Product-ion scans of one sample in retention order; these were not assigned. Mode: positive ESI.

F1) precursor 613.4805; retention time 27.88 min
- 30-100%: 613.4775
- 5-30%: 105.0706, 205.2324, 341.6593, 358.3125, 371.4096

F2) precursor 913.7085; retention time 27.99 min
- 30-100%: 613.5632, 629.5585
- 5-30%: 487.3776, 531.3657, 669.5085, 783.6174
- 0-5%: 92.1035, 575.5062, 597.4908, 739.5764

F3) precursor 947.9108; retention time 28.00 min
- 30-100%: 100.1125, 381.3836, 383.4005, 645.6280, 647.6481
- 5-30%: 90.9774, 92.1118, 364.3595
- 0-5%: 94.8838, 95.8895, 313.3786, 366.3714, 374.0662, 593.6326

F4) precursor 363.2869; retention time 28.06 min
- 30-100%: 90.9772, 158.9640, 363.2865
- 0-5%: 226.9516

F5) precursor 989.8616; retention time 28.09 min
- 30-100%: 689.5932, 705.5900, 989.8597
- 0-5%: 336.0500, 638.7714, 663.4307

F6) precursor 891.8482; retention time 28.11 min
- 30-100%: 307.3105, 308.2945, 310.3102, 325.3206
- 5-30%: 309.3259, 327.3360, 589.5655, 591.5814

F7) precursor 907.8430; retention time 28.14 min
- 30-100%: 307.3108, 308.2946, 325.3211, 589.5664
- 0-5%: 226.9524

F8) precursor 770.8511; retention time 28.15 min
- 30-100%: 158.9639, 226.9513
- 5-30%: 90.9773, 362.9255

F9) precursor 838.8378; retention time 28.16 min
- 30-100%: 226.9514
- 5-30%: 90.9772, 158.9638, 294.9377, 362.9251, 430.9112
- 0-5%: 92.1045

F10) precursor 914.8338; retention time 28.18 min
- 30-100%: 630.5616, 914.8333
- 5-30%: 613.5640, 614.5701, 629.5577, 784.6201
- 0-5%: 90.9772, 92.1050, 95.0858, 220.2685, 226.9498, 241.2072, 311.1458, 382.3754, 446.2538, 469.4874, 670.5064, 684.5244, 740.5950, 745.2438, 800.6101

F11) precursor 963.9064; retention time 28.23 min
- 30-100%: 100.1125, 381.3835, 645.6292
- 5-30%: 364.3570, 662.5388, 663.5445
- 0-5%: 117.1390, 645.5242

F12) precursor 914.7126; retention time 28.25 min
- 30-100%: 613.5629, 614.5613, 629.5602, 630.5621
- 5-30%: 139.0259, 158.9644, 226.9504, 302.8539, 351.1756, 422.7152, 453.2546, 495.5154, 507.0845, 630.4700, 730.4427, 784.6061

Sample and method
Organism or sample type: Homo sapiens
Instrument: Exactive (Thermo Scientific)
Extract: chloroform/methanol
Treatment: untreated control
Material: hepatoma cells
Strain: HepG2
Title: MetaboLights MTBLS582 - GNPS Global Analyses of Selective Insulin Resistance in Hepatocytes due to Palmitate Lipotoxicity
